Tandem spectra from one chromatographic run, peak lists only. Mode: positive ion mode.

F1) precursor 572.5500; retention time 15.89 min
top (above 50% of base peak): 273.2227 272.2300 225.1321
high (15-50%): 226.1200 497.3988 255.1929 254.1820 329.2588
mid (4-15%): 134.9989 328.2718

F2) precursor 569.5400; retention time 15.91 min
top (above 50% of base peak): 272.2516
high (15-50%): 225.1241 254.2362
mid (4-15%): 496.4408 328.2693 135.0173 149.0248 137.0418 123.1192 207.1150

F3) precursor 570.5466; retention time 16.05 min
top (above 50% of base peak): 272.2196
high (15-50%): 225.1314 254.1806
mid (4-15%): 328.1999 553.4167 496.3996 371.2078 271.2485 134.9525 123.0756

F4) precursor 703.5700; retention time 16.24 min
top (above 50% of base peak): 184.0206
high (15-50%): 185.0268
mid (4-15%): 685.5167 186.0113 684.5537

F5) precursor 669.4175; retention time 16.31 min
top (above 50% of base peak): 611.3025
high (15-50%): 545.4265
mid (4-15%): 651.2937 613.3398 652.4432 544.5560 581.3259 638.2605 555.2325 571.2463

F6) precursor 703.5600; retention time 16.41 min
top (above 50% of base peak): 184.0275
high (15-50%): 185.0250
mid (4-15%): 685.5893 186.0254 684.5356

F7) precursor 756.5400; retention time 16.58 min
top (above 50% of base peak): 183.9893
high (15-50%): 571.4584 184.9695
mid (4-15%): 615.3910 185.9825

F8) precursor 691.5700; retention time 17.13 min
top (above 50% of base peak): 184.0734
high (15-50%): 185.0770
mid (4-15%): 186.0776

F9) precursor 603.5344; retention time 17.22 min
top (above 50% of base peak): 319.2829 263.2540 603.5289
high (15-50%): 267.2177 529.4860 245.2208 249.2150
mid (4-15%): 149.0860 175.0952 341.3769

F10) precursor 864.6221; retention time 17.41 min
top (above 50% of base peak): 596.4726 146.9818 720.4639
high (15-50%): 779.5377 184.0734 574.4924 502.3266
mid (4-15%): 524.3170 595.4701 525.3127

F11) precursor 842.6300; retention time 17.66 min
top (above 50% of base peak): 804.3932
high (15-50%): 784.4986 805.4197 629.3801 783.4998 600.1910 782.5598
mid (4-15%): 756.4393 502.2707 757.5410

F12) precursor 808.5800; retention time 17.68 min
top (above 50% of base peak): 183.9513
high (15-50%): 748.3795 184.9197
mid (4-15%): 749.3890 747.3312

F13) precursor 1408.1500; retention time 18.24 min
top (above 50% of base peak): 704.5316 703.5559 887.5422 886.5499
high (15-50%): 705.5098 888.5111

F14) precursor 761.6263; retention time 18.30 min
top (above 50% of base peak): 634.0977 732.6005
high (15-50%): 743.5424 183.9303 703.5740 502.3430 702.6321 599.3901 462.9038 478.2943

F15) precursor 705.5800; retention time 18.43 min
top (above 50% of base peak): 184.0733
high (15-50%): 185.0769
mid (4-15%): 186.0776

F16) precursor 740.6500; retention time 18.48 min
top (above 50% of base peak): 184.0287
high (15-50%): 710.7173 185.0264 722.5954
mid (4-15%): 186.1096 520.4932 599.5489 555.5063

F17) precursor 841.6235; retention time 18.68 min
top (above 50% of base peak): 784.5518
high (15-50%): 804.5039 783.6456
mid (4-15%): 805.5336

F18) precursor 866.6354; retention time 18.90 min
top (above 50% of base peak): 808.5317
high (15-50%): 807.8439 683.3368 542.5493 807.1058
mid (4-15%): 541.5833 781.4321 502.4139 610.5170

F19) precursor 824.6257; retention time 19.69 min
top (above 50% of base peak): 765.3984
high (15-50%): 766.5229 183.9598
mid (4-15%): 544.2275 764.3810 641.5165 185.1535 792.6089

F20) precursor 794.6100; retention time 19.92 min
top (above 50% of base peak): 183.9671 735.3306
high (15-50%): 611.4124
mid (4-15%): 184.8994

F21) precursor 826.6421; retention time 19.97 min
top (above 50% of base peak): 767.4196 768.6481
high (15-50%): 183.9941 808.6730 464.3611
mid (4-15%): 794.6680 462.3279 809.7413 643.5690 520.3856

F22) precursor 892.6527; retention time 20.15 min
top (above 50% of base peak): 834.5244
high (15-50%): 833.4460
mid (4-15%): 490.2902 611.4164

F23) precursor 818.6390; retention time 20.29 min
top (above 50% of base peak): 760.5573
high (15-50%): 759.5114 183.9983
mid (4-15%): 758.5924 677.2094 690.2504 676.0681

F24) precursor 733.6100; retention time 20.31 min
top (above 50% of base peak): 184.0352
high (15-50%): 185.0006 715.5280
mid (4-15%): 186.0297

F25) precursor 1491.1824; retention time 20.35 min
top (above 50% of base peak): 943.5460 760.4966 731.5222
mid (4-15%): 774.5444

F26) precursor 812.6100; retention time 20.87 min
top (above 50% of base peak): 184.0439
high (15-50%): 752.5254
mid (4-15%): 185.0323

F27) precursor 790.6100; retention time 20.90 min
top (above 50% of base peak): 184.0734
high (15-50%): 185.0770 186.0778
mid (4-15%): 187.0812 649.5170

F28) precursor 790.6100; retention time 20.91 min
top (above 50% of base peak): 184.0143
high (15-50%): 185.0078 186.0066 747.5034 649.4509
mid (4-15%): 187.0046

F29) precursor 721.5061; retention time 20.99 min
top (above 50% of base peak): 580.3259 597.5591 596.5645
high (15-50%): 184.1382 703.7806 661.3809 280.2026 578.5887 663.5595
mid (4-15%): 662.7122

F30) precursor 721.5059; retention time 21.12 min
top (above 50% of base peak): 184.0733
high (15-50%): 185.0768 186.0774

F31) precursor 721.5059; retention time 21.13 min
top (above 50% of base peak): 184.0284 185.0982
high (15-50%): 597.4758 186.1657 596.5633 506.4073
mid (4-15%): 703.7184 663.6618 575.5117 479.5073

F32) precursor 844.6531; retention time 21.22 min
top (above 50% of base peak): 184.0735
mid (4-15%): 146.9821 785.5411 661.5498 506.3589 639.5663

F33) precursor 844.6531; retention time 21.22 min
top (above 50% of base peak): 785.4761 786.5229
mid (4-15%): 701.9439 784.5506 184.0235 506.3281

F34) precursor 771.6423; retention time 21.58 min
top (above 50% of base peak): 183.9732 630.4630
mid (4-15%): 629.5346 753.6105 711.4358

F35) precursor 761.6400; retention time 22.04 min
top (above 50% of base peak): 184.0412
high (15-50%): 185.0370 743.7072
mid (4-15%): 186.0147

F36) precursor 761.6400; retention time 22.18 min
top (above 50% of base peak): 183.9961
high (15-50%): 184.9799 743.6585
mid (4-15%): 185.9827

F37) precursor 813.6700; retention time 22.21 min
top (above 50% of base peak): 184.0197
high (15-50%): 185.0322
mid (4-15%): 795.6253 794.6340 753.4899 186.0318

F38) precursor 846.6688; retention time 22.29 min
top (above 50% of base peak): 184.0735
mid (4-15%): 787.5605 146.9821 663.5735 641.5936 125.0002 623.3981 241.0695 154.9753

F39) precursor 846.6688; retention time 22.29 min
top (above 50% of base peak): 788.5558 787.5183
high (15-50%): 816.4943
mid (4-15%): 817.5098 184.0702 786.4659 807.5819 808.6366

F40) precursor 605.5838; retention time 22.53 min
top (above 50% of base peak): 570.4570 588.3920 299.1548 346.2268
mid (4-15%): 569.6820 300.1723 345.2469

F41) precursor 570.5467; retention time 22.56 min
top (above 50% of base peak): 272.1949 225.0843
high (15-50%): 299.1650 254.2306 328.2477
mid (4-15%): 134.9799 271.2608 496.4984 149.0573 137.0122

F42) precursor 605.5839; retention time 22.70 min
top (above 50% of base peak): 570.5169 588.4983 299.1972 346.2910
high (15-50%): 587.5414 264.3020
mid (4-15%): 265.2893 586.5319 569.5662 345.3468

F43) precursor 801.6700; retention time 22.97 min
top (above 50% of base peak): 183.9762
high (15-50%): 184.9700
mid (4-15%): 782.5481 783.5555

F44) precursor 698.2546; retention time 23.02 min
top (above 50% of base peak): 221.0845
high (15-50%): 225.0431 281.0511 149.0450 295.1031 207.0325 147.0657 239.0950 299.0618
mid (4-15%): 369.1220

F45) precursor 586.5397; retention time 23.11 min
top (above 50% of base peak): 313.1920 551.3963
high (15-50%): 569.4295
mid (4-15%): 568.5148

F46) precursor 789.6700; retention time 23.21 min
top (above 50% of base peak): 184.0136
high (15-50%): 184.9948 770.6334
mid (4-15%): 771.6339

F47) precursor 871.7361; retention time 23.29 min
top (above 50% of base peak): 813.4872 812.5197
high (15-50%): 853.5972 688.5225 811.6207 854.5171 752.6272
mid (4-15%): 835.8085 787.5740 852.6818

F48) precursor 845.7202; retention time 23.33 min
top (above 50% of base peak): 184.0735
mid (4-15%): 521.8308 185.0765 612.6097 104.1068 268.1313 521.3339 613.6123

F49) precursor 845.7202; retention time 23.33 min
top (above 50% of base peak): 836.2855 816.2840
high (15-50%): 827.7692 630.5856 837.0597 530.9271 530.0810 184.0403 761.6277
mid (4-15%): 786.5556

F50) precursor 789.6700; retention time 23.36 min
top (above 50% of base peak): 184.0076
high (15-50%): 184.9917
mid (4-15%): 771.5847 770.5879 186.0225

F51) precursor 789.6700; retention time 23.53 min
top (above 50% of base peak): 184.0108
high (15-50%): 184.9971 771.6555
mid (4-15%): 770.6371 186.0165

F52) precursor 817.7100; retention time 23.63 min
top (above 50% of base peak): 184.0074
high (15-50%): 185.0065 799.6442
mid (4-15%): 186.0185 798.5942

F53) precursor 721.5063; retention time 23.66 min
top (above 50% of base peak): 703.6075
high (15-50%): 702.6760 661.5702 663.4650 597.4749 704.4937 183.9769
mid (4-15%): 647.5616 580.5151 633.5176

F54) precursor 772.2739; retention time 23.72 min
top (above 50% of base peak): 221.0846
high (15-50%): 225.0432 281.0512 149.0450 207.0326 147.0658 239.0951 295.1031 299.0619 184.0735

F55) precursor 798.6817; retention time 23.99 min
top (above 50% of base peak): 184.0735
mid (4-15%): 739.5611 593.5908 146.9823 185.0775 264.2673

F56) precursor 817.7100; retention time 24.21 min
top (above 50% of base peak): 184.0278
high (15-50%): 799.7115 185.0049
mid (4-15%): 186.0064 693.6174

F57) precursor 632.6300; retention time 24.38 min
top (above 50% of base peak): 614.5523 613.6158 264.2277
high (15-50%): 265.2339
mid (4-15%): 601.5726 602.5814 266.2529 282.2196

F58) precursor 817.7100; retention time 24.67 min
top (above 50% of base peak): 183.9883
high (15-50%): 799.6694 185.0225
mid (4-15%): 186.0014

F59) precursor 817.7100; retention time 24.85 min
top (above 50% of base peak): 183.9973
high (15-50%): 799.6981
mid (4-15%): 184.9904 185.9960

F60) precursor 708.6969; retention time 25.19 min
top (above 50% of base peak): 632.5444 650.5447
high (15-50%): 690.5836 691.5383
mid (4-15%): 411.3873 649.7704 673.5146 648.5691 662.4694 523.5222

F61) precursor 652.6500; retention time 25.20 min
top (above 50% of base peak): 634.6490
high (15-50%): 297.2790 311.2940 309.2786 298.3096
mid (4-15%): 284.2955 354.3715 280.2976 265.2708 368.3851

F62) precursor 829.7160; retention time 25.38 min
top (above 50% of base peak): 183.9964
high (15-50%): 811.7393
mid (4-15%): 623.5532 573.4602 769.5587 810.9298 812.7470 755.6888 577.3680

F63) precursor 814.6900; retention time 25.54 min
top (above 50% of base peak): 184.0735
mid (4-15%): 796.5734 517.4269

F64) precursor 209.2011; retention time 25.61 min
top (above 50% of base peak): 190.9836 148.9712 182.1434
high (15-50%): 139.0177 167.0436 166.1236
mid (4-15%): 100.0440 153.1238 181.2183 152.1388

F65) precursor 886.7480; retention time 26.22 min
top (above 50% of base peak): 575.4507 869.6703
high (15-50%): 577.4640
mid (4-15%): 868.9551 851.6720 886.7514 613.4390 867.9180

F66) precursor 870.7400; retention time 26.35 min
top (above 50% of base peak): 853.7181
high (15-50%): 852.9905 575.5234 574.5173 573.5057 599.4747
mid (4-15%): 576.5331 597.4977 577.5010 598.4865

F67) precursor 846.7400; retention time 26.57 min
top (above 50% of base peak): 829.6844
high (15-50%): 548.4691 549.4402 601.4601 575.4727 574.4807 600.4896 547.4644
mid (4-15%): 828.9333 811.6599

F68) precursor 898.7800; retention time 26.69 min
top (above 50% of base peak): 881.6768
high (15-50%): 600.4537 601.4330 880.6788 599.4780
mid (4-15%): 598.5005 602.4594 603.4547 863.6577

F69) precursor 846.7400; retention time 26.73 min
top (above 50% of base peak): 829.6137
high (15-50%): 551.4011 550.4106 549.4181 573.4092 601.4298 811.6186 575.3949 548.4009
mid (4-15%): 572.4022

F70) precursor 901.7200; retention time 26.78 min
top (above 50% of base peak): 621.4551 623.4460
high (15-50%): 619.4780
mid (4-15%): 622.4384 883.7148 599.4766 601.4785 597.5097 620.5311 624.4251

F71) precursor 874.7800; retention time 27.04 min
top (above 50% of base peak): 857.6739 575.4607 576.4600
high (15-50%): 577.4485 574.4694 602.4692 603.4603 601.4606 856.7108 573.5013

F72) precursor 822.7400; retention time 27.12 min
top (above 50% of base peak): 549.3851 525.4099 524.4174 548.4152 577.4266 523.4287 576.4269
high (15-50%): 551.4140 522.4266 550.4264

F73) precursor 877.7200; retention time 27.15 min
top (above 50% of base peak): 597.4075 621.3936
high (15-50%): 595.4023
mid (4-15%): 599.3918 575.4089 623.3923 859.6460 860.6568 578.4546 577.4110

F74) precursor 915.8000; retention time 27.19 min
top (above 50% of base peak): 611.4970 184.0728 647.5116 659.1591 254.8339 282.9872 275.3379
high (15-50%): 873.1707 597.0583 417.0121

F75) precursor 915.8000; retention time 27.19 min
top (above 50% of base peak): 897.7507 898.6917
high (15-50%): 611.4297 633.5391 647.4946 896.7634 855.6298 659.2816 645.4247 635.5216

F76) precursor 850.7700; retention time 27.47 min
top (above 50% of base peak): 550.4722 551.4348 577.4476 576.4675
high (15-50%): 579.4519 578.4582 549.4084 833.6879 575.4811 605.4871

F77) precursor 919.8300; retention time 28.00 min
top (above 50% of base peak): 902.0104
high (15-50%): 901.3206 902.8763 639.5192 789.3437 859.0732 649.5297 861.7549
mid (4-15%): 859.9727 876.0449

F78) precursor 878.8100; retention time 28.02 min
top (above 50% of base peak): 579.4318 578.4698 605.4461 604.4576
high (15-50%): 577.4827 861.6544 603.4498
mid (4-15%): 580.4569 576.4741 581.4439

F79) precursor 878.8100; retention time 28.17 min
top (above 50% of base peak): 579.4568 578.4866 605.4693 604.4967
high (15-50%): 577.4845 861.6982 580.4695 581.4781 603.5201
mid (4-15%): 576.4814

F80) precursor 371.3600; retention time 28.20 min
top (above 50% of base peak): 244.1213 260.1579 258.1429 288.2603
high (15-50%): 274.1773 216.1029 243.0938 259.1259 204.1265 234.2080

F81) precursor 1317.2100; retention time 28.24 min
top (above 50% of base peak): 1299.1958
high (15-50%): 1300.2023
mid (4-15%): 1267.2494 1108.7307 1040.8934 1283.0170 1046.0282 1230.2542 1270.1127 1259.4556

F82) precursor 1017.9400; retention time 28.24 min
top (above 50% of base peak): 369.2549
high (15-50%): 649.5267 647.5068
mid (4-15%): 493.3878 565.4000

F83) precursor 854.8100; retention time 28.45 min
top (above 50% of base peak): 581.4540 580.4880 553.4208 552.4375
high (15-50%): 579.4629 551.4243

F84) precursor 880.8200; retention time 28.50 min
top (above 50% of base peak): 579.4540 607.4475 581.4294 578.4508 580.4652 606.4674
high (15-50%): 577.4836 605.5233
mid (4-15%): 863.5864 551.4201

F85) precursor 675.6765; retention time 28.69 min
top (above 50% of base peak): 306.2583 369.3367 305.2680
high (15-50%): 307.2425 657.6566
mid (4-15%): 658.5774 619.3105 371.4237 563.3423 639.6625

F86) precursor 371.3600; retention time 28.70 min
top (above 50% of base peak): 244.1176 260.1740 258.1415 288.1858
high (15-50%): 274.1877 216.1168 243.1140 259.1588 161.0365 162.0353

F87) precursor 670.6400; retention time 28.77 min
top (above 50% of base peak): 370.2619 652.3809
high (15-50%): 371.3427 369.3564 653.4026 303.1786 612.4477
mid (4-15%): 425.2550 284.1850 662.0261

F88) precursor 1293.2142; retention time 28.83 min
top (above 50% of base peak): 1275.2141
high (15-50%): 1041.7239 1237.9735 1233.1901 1274.1487 1039.7628
mid (4-15%): 1276.1266 1081.8602 1236.7756 1261.0529

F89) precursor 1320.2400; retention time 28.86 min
top (above 50% of base peak): 1302.3617
high (15-50%): 1260.1411 1288.5182 1284.3082 1303.1757 1301.6532 1232.0487 1148.1199 1246.1799 1258.1145

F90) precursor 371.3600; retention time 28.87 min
top (above 50% of base peak): 244.1852 288.2705 260.2065 258.2083 259.2141 161.0453
high (15-50%): 274.2184 234.1862 245.2058 204.1692

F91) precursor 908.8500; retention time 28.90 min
top (above 50% of base peak): 607.4910 606.4952
high (15-50%): 608.4887 609.4717 605.4780 635.5101
mid (4-15%): 579.4603 634.4913 578.4474 891.7751

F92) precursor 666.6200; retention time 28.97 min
top (above 50% of base peak): 369.2122
high (15-50%): 311.1354 610.2980 648.4731 649.3761 631.4107
mid (4-15%): 609.4952 630.7058 608.3015 554.3414

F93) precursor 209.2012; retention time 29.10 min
top (above 50% of base peak): 190.9859 148.8805
high (15-50%): 182.1234 166.8918 139.0815
mid (4-15%): 153.0907 100.1038 152.0876 163.0916 190.1649

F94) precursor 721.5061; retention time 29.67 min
top (above 50% of base peak): 197.0783 184.0727
high (15-50%): 371.1683 137.0572 255.1192 123.0420 181.0836 425.6870 211.0919 107.9838

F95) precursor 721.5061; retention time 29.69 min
top (above 50% of base peak): 703.6013 702.7650
high (15-50%): 663.5577 704.5872 661.4555 685.6027 632.9919
mid (4-15%): 660.5871 689.2444 662.5253

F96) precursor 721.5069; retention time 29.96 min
top (above 50% of base peak): 123.0421 184.0734 197.0786 109.1009 137.0575 211.0946 95.0854
high (15-50%): 702.7781 684.8138 672.4897

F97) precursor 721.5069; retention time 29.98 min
top (above 50% of base peak): 703.6572 702.6997
high (15-50%): 661.6359 704.7021 663.5800
mid (4-15%): 591.2796 633.5746 689.4213 636.5633 660.6196

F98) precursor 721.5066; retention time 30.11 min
top (above 50% of base peak): 197.0781 371.1642 137.0576 181.0833 184.0732 372.1696
high (15-50%): 109.1015 295.1540 271.1170 357.1524

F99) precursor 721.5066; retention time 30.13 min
top (above 50% of base peak): 721.5005 703.5496
high (15-50%): 702.5746 663.4928 704.6000 661.5690
mid (4-15%): 662.7321 633.3500 647.1519 591.3759

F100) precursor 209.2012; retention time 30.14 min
top (above 50% of base peak): 191.0694 148.9485
high (15-50%): 167.0952 182.1089 139.0839
mid (4-15%): 153.1719 163.0657 192.2032 124.1260 152.1366

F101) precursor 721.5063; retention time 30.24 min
top (above 50% of base peak): 371.1614 184.0735 123.0417 197.0784 211.0957 195.1004
high (15-50%): 137.0577 109.1008 249.2285 216.8682

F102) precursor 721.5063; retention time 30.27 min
top (above 50% of base peak): 703.6677
high (15-50%): 702.6386 663.3450 661.5860 704.6919 689.4533
mid (4-15%): 597.4504 633.4523 647.5358 660.5793

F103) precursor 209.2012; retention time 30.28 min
top (above 50% of base peak): 191.0214 148.9421
high (15-50%): 167.0081 182.2302 139.0524
mid (4-15%): 177.1983 100.1126 113.0840 124.1062 152.0968

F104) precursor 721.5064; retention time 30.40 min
top (above 50% of base peak): 197.0794 123.0418 371.1629 184.0732 181.0830 253.1425
high (15-50%): 137.0580 195.1013 372.1714 675.9163

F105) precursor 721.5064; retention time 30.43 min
top (above 50% of base peak): 703.6507 702.7755
high (15-50%): 704.5743 661.3990 663.4953 685.6652
mid (4-15%): 633.5818 686.7485 631.4500 643.6585

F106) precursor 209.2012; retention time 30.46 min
top (above 50% of base peak): 190.9776 148.9476
high (15-50%): 166.9772 182.1164 139.0842
mid (4-15%): 100.0251 166.1462 192.0361 153.1238 123.1545

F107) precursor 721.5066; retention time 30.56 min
top (above 50% of base peak): 371.1639 184.0744 123.0421 372.1651 197.0784 211.0944
high (15-50%): 255.1210 181.0835 109.1013 111.1162

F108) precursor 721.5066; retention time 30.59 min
top (above 50% of base peak): 703.6239
high (15-50%): 702.6857 663.5679 661.5443 633.4366 704.5461
mid (4-15%): 591.3824 636.0446 685.4473 689.5648

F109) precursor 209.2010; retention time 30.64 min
top (above 50% of base peak): 148.9533 191.0222 182.0930
high (15-50%): 167.0258 139.1141 100.0972
mid (4-15%): 152.0653 153.1570 109.9539 163.1163

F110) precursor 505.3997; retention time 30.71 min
top (above 50% of base peak): 487.3070 496.7262
high (15-50%): 431.2080 488.2917 447.1956 283.0218 209.1087 356.9382 497.3295 285.0837

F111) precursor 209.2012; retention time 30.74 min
top (above 50% of base peak): 190.9786 149.0525 182.2009 167.0444
high (15-50%): 139.0277 100.0608 153.0527
mid (4-15%): 166.0846 124.0415 189.8870

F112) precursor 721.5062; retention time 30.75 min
top (above 50% of base peak): 371.1638 123.0414 195.0995 181.0848
high (15-50%): 255.1191 372.1650 357.1470 197.0785 137.0566 184.0739

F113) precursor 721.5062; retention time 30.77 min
top (above 50% of base peak): 703.5938
high (15-50%): 702.6553 663.5330 661.4641 704.4730
mid (4-15%): 633.3367 634.4311 685.6489 636.3419 662.8066

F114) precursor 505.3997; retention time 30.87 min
top (above 50% of base peak): 487.3925 496.8420
high (15-50%): 431.1736 488.4180 447.0822 445.3070 283.1499 417.1484 357.1323 486.7759

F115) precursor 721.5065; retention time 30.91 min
top (above 50% of base peak): 721.4960
high (15-50%): 123.0415 371.1618 197.0790 372.1667
mid (4-15%): 195.0996 357.1452 373.1602 211.0953 137.0568

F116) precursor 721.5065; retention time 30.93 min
top (above 50% of base peak): 703.7066 702.8068
high (15-50%): 663.4293 661.4913 704.6057 633.1545 689.3724
mid (4-15%): 473.4406 647.4608 636.3672

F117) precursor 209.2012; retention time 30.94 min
top (above 50% of base peak): 191.1400 148.9254 182.0980
high (15-50%): 167.0540 139.0883
mid (4-15%): 153.0753 166.1732 151.1505 152.0875 192.1969

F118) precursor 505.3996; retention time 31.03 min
top (above 50% of base peak): 487.3365 496.7603
high (15-50%): 488.3636 431.1983 497.4124 447.1468 357.1225 417.2026 283.1429 445.2001

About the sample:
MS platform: LTQ Velos ETD
Run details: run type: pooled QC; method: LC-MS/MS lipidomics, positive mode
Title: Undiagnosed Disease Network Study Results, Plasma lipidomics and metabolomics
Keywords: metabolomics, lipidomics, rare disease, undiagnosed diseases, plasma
